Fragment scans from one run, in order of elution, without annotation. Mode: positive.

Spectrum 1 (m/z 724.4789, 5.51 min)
Big peaks (>40%)	437.196 438.198
Mid-size peaks (10-40%)	310.271 439.212
Small peaks (<10%)	120.003 173.078 175.042 229.089 266.816 277.180 325.903 345.002 347.299 381.418 392.024 393.044 399.129 403.015 411.068 421.055 428.911 431.195 435.910 436.678 437.131 437.264 438.141 440.199 441.205 442.199 442.454 503.989 569.173 585.037 663.009 722.175

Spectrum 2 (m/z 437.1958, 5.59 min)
Big peaks (>40%)	437.196
Mid-size peaks (10-40%)	132.987 134.067 148.034 266.820 344.965 435.227
Small peaks (<10%)	133.823 135.005 145.024 161.040 169.043 175.029 177.020 191.083 204.919 230.092 238.963 239.948 239.997 262.973 273.104 287.963 290.953 292.712 300.949 303.119 335.997 339.050 340.905 341.129 375.020 383.164 416.353 435.308

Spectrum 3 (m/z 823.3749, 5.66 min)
Big peaks (>40%)	437.196
Mid-size peaks (10-40%)	120.014 274.081 279.973 321.857 373.005 409.075 409.175 438.198 439.204 602.798 622.999 703.604 724.913
Small peaks (<10%)	135.083 137.101 193.041 198.851 224.012 303.118 333.030 389.964 398.883 410.183 440.199 454.151 483.232 492.978 496.941 530.092 548.995 554.182 574.117 658.762 691.716 820.458

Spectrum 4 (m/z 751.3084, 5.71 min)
Big peaks (>40%)	437.193
Mid-size peaks (10-40%)	136.076 199.168 288.844 294.834 307.896 322.074 331.167 335.213 336.966 337.101 338.102 340.024 382.790 401.937 403.134 418.790 438.200 439.209 440.207 444.861 453.232 500.287 506.715 514.206 526.773 555.976 565.092 571.081 572.926 587.954 638.988 652.718 661.213 680.095 731.059

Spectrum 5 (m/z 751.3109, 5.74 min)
Big peaks (>40%)	437.193
Mid-size peaks (10-40%)	337.105 438.200 439.201
Small peaks (<10%)	129.068 136.074 179.068 197.882 200.897 201.038 240.135 242.928 257.144 268.863 286.060 297.976 354.991 363.957 377.032 383.062 395.985 414.990 416.218 420.353 435.959 437.296 439.302 440.837 442.868 459.172 488.652 536.113 538.145 567.192 573.111 663.254

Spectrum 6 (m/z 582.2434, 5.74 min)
Big peaks (>40%)	437.193 438.197
Mid-size peaks (10-40%)	82.946 125.080 126.069 134.998 167.094 229.080 335.832 341.124 361.058 400.902 404.408 404.916 439.204 448.845 469.052 475.836
Small peaks (<10%)	100.987 107.087 172.104 200.089 210.987 226.186 341.201 343.965 356.892 358.957 361.976 380.134 397.197 407.845 440.224 454.184 497.091 580.377

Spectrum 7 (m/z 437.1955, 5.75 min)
Big peaks (>40%)	437.195
Mid-size peaks (10-40%)	303.119
Small peaks (<10%)	53.977 84.054 85.032 92.062 105.069 107.087 108.093 119.084 120.084 127.982 137.022 169.004 169.043 170.047 170.078 175.029 238.978 259.086 264.888 269.127 283.008 285.979 292.820 301.970 304.122 306.126 337.185 355.107 369.924 380.002 406.089 426.116 428.944 429.014

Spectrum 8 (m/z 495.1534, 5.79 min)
Big peaks (>40%)	437.194 438.197
Mid-size peaks (10-40%)	124.989 173.945 187.056 192.856 279.923 283.005 325.652 337.094 419.009 440.733 445.050
Small peaks (<10%)	98.969 125.040 134.020 135.002 247.942 251.060 298.969 367.946 421.650 438.524 473.203

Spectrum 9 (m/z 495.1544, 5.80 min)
Big peaks (>40%)	437.191
Mid-size peaks (10-40%)	438.192
Small peaks (<10%)	117.995 118.110 119.088 151.016 179.026 197.075 266.875 270.018 293.988 302.101 303.121 310.139 337.105 351.878 354.074 356.982 360.892 376.800 400.870 405.104 417.696 420.300 434.014 437.252 453.189 456.216 489.180

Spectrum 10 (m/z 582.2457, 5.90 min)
Big peaks (>40%)	437.195
Mid-size peaks (10-40%)	144.068 151.007 157.969 158.027 166.127 199.168 223.025 226.934 265.030 312.026 336.985 353.012 393.264 438.197 438.262 439.190 463.343
Small peaks (<10%)	135.083 243.012 248.885 280.985 281.135 286.884 350.946 388.889 398.724 413.178 424.947 431.748 437.257 440.211 440.950 471.902 486.147 524.773

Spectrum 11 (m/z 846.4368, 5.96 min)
Big peaks (>40%)	437.196
Mid-size peaks (10-40%)	415.213 438.202
Small peaks (<10%)	119.086 132.103 143.115 280.030 282.137 300.166 307.878 317.793 363.021 367.661 390.973 415.310 416.216 417.218 431.195 432.140 432.245 432.343 433.869 437.126 437.301 437.396 455.212 517.163 530.943 553.316 584.946 674.735 715.023 718.067 799.227 817.061 829.032

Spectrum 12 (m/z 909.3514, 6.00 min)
Big peaks (>40%)	437.196 438.197
Mid-size peaks (10-40%)	495.152 497.155
Small peaks (<10%)	107.083 119.106 201.114 231.076 233.099 324.258 327.070 403.174 412.960 415.302 437.259 439.258 440.190 440.332 440.983 451.883 455.966 475.155 491.143 492.135 496.173 498.166 499.163 511.137 512.126 522.125 542.692 567.898 599.134 621.040 638.757 724.131

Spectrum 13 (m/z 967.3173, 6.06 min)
Big peaks (>40%)	437.192
Mid-size peaks (10-40%)	329.917 367.657 380.204 436.241 438.202 439.197 495.160 498.843 511.122 515.908 549.099 550.090 551.090 552.153 556.853 568.107 580.962 645.795 649.032 682.997 794.519 941.929
Small peaks (<10%)	225.018 381.038 399.915 513.115 514.125 515.113 521.799 547.092 551.140 650.862 681.117 833.027 873.632

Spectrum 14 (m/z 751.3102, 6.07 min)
Big peaks (>40%)	337.105 437.195
Mid-size peaks (10-40%)	338.107 339.111 438.195
Small peaks (<10%)	121.084 151.007 157.847 208.893 212.967 217.042 217.074 250.881 303.128 306.311 337.149 337.207 337.985 338.302 359.014 361.002 379.460 392.339 393.217 400.779 438.382 439.197 439.232 493.163 551.308 571.172 592.209 616.175 690.927 698.083 725.384

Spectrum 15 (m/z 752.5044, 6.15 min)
Big peaks (>40%)	437.194
Mid-size peaks (10-40%)	337.102 338.305 438.198
Small peaks (<10%)	99.021 172.929 192.958 209.088 242.919 262.773 267.066 295.757 305.077 335.159 338.111 338.380 339.314 340.321 415.238 432.145 435.187 437.284 439.207 440.206 475.883 477.754 478.863 513.166 514.107 521.157 523.216 563.189 609.919 613.144 617.805 710.480

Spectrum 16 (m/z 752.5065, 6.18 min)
Big peaks (>40%)	337.105 437.194
Mid-size peaks (10-40%)	80.949 224.029 338.303 372.168 430.699 438.199 655.012
Small peaks (<10%)	120.088 134.013 162.045 192.018 199.132 236.086 244.862 251.129 258.124 267.095 283.192 322.925 338.109 339.112 339.155 339.304 341.113 422.688 435.168 439.208 450.109 451.207 534.944 591.565 603.060 639.198 724.976

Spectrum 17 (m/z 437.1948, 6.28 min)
Big peaks (>40%)	437.193
Mid-size peaks (10-40%)	303.118 419.186
Small peaks (<10%)	88.041 115.998 117.064 136.044 143.186 147.030 148.114 166.938 169.043 190.012 208.190 210.081 211.100 217.045 226.859 235.009 244.906 244.959 247.996 249.177 253.992 259.103 259.202 261.129 273.068 278.976 287.036 305.125 313.893 337.204 397.062 435.188 435.262

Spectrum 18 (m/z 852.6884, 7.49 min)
Big peaks (>40%)	184.074
Mid-size peaks (10-40%)	125.000 138.902 184.010 185.074 187.993 194.037 206.896 310.273 321.152 341.294 349.288 367.707 375.922 422.734 428.788 452.937 461.216 476.804 511.947 553.004 599.893 714.817 718.804 778.359 811.663 852.680
Small peaks (<10%)	156.041 273.085 343.074 404.821 442.158 445.953 453.868 605.412 693.150

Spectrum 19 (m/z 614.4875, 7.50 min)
Big peaks (>40%)	133.085 177.112 415.257
Mid-size peaks (10-40%)	82.941 87.046 89.060 117.092 131.069 134.085 140.068 175.101 196.122 221.139 261.888 297.154 413.216 427.213 557.295
Small peaks (<10%)	135.001 222.207 251.934 269.137 308.870 325.172 328.208 338.114 340.707 351.927 356.128 396.046 413.054 415.307 416.255 418.835 547.260 557.924

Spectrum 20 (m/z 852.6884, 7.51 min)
Big peaks (>40%)	184.072
Mid-size peaks (10-40%)	156.047 169.041 198.855 204.089 262.033 289.984 309.279 337.120 369.902 378.923 390.939 426.950 427.813 433.887 446.054 450.858 457.939 645.609 763.770 787.381 789.605 852.685
Small peaks (<10%)	128.951 184.207 185.080 270.989 310.280 377.029 459.923 591.586 642.925 725.712 734.122 790.603 809.031

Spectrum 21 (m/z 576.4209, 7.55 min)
Big peaks (>40%)	156.116 162.048 335.938 576.421
Mid-size peaks (10-40%)	119.084 134.085 166.938 198.860 238.984 245.080 249.165 267.028 270.907 277.196 297.901 302.990 305.014 309.335 311.029 312.114 322.914 325.018 326.830 330.022 332.011 343.232 371.153 373.228 384.289 385.182 387.100 432.873 439.482 443.015 495.130 574.212

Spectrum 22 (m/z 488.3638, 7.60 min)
Big peaks (>40%)	488.365
Mid-size peaks (10-40%)	119.086 135.079 161.075 163.054 168.036 175.034 194.949 202.119 251.927 255.118 262.914 305.159 360.299 376.306 403.493 423.260 439.028 486.234
Small peaks (<10%)	80.947 196.961 306.154 311.299 337.105 404.100 410.749 428.252

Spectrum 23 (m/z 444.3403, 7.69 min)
Big peaks (>40%)	444.342
Mid-size peaks (10-40%)	135.003 193.044 195.963 197.011 197.081 207.098 208.015 222.091 235.976 262.138 269.147 286.184 289.162 297.129 372.153 375.663 376.160 384.141 386.181 407.140 427.282

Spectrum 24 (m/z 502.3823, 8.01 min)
Big peaks (>40%)	502.383
Mid-size peaks (10-40%)	107.968 133.062 133.979 147.025 150.968 172.026 175.014 176.064 189.016 198.860 207.969 223.881 233.154 255.124 271.864 330.726 333.117 339.174 385.221 442.249 446.444 473.316 499.896 500.799

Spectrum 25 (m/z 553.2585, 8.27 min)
Big peaks (>40%)	553.258
Mid-size peaks (10-40%)	419.184
Small peaks (<10%)	103.045 105.067 109.102 111.040 119.087 120.086 121.088 136.086 151.036 152.958 159.103 161.959 182.995 193.821 208.879 226.042 264.136 285.106 288.071 300.053 301.739 327.204 375.887 394.188 420.190 421.189 431.393 444.984 461.228 477.972 493.327 512.563 517.707 551.378

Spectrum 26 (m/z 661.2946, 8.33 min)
Big peaks (>40%)	659.289
Mid-size peaks (10-40%)	661.298
Small peaks (<10%)	659.393 659.474

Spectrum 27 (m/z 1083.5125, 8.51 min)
Big peaks (>40%)	553.259 554.261
Mid-size peaks (10-40%)	140.066 553.322 555.262
Small peaks (<10%)	120.987 313.013 321.155 382.471 393.876 408.954 411.172 414.294 427.150 435.976 532.277 550.393 553.391 554.903 555.156 555.355 569.254 573.873 653.974 707.299 721.683 726.289 727.575 834.754 849.640 851.667 874.854 903.580 980.725 1011.163 1044.590

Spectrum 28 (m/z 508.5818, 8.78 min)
Big peaks (>40%)	508.583
Mid-size peaks (10-40%)	91.056 222.888 232.093 306.780 316.979 337.101
Small peaks (<10%)	80.949 96.920 120.093 158.958 174.990 179.036 184.886 199.132 210.125 217.951 242.278 242.857 244.841 256.310 263.960 287.022 289.862 302.212 312.837 313.062 318.967 331.178 333.970 337.156 356.074 373.174 431.744 456.225 504.788

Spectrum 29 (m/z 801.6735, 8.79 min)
Big peaks (>40%)	184.071
Mid-size peaks (10-40%)	185.075
Small peaks (<10%)	97.104 127.847 135.002 140.063 179.127 186.079 192.070 203.178 216.916 218.914 233.017 242.845 249.947 268.097 295.128 312.008 312.774 315.724 321.928 332.841 341.301 391.048 404.892 450.823 466.545 472.831 481.826 485.157 504.793 538.934 639.083 698.719 799.525 799.564

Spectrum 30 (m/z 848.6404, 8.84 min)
Big peaks (>40%)	184.071
Mid-size peaks (10-40%)	101.099 135.009 183.980 208.890 226.949 360.779 382.300 423.363 457.028 789.582 848.651
Small peaks (<10%)	181.187 205.189 216.925 226.168 290.925 321.133 341.834 387.945 396.159 421.699 460.690 486.195 540.920 543.665 582.803 602.899 665.611 667.602 688.108 705.751 725.523 790.586 807.995 846.570

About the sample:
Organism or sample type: Homo sapiens
Acquired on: maXis
Method: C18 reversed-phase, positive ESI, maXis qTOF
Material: mouth rinse
Project: Cross Sectional CF Sputum Samples
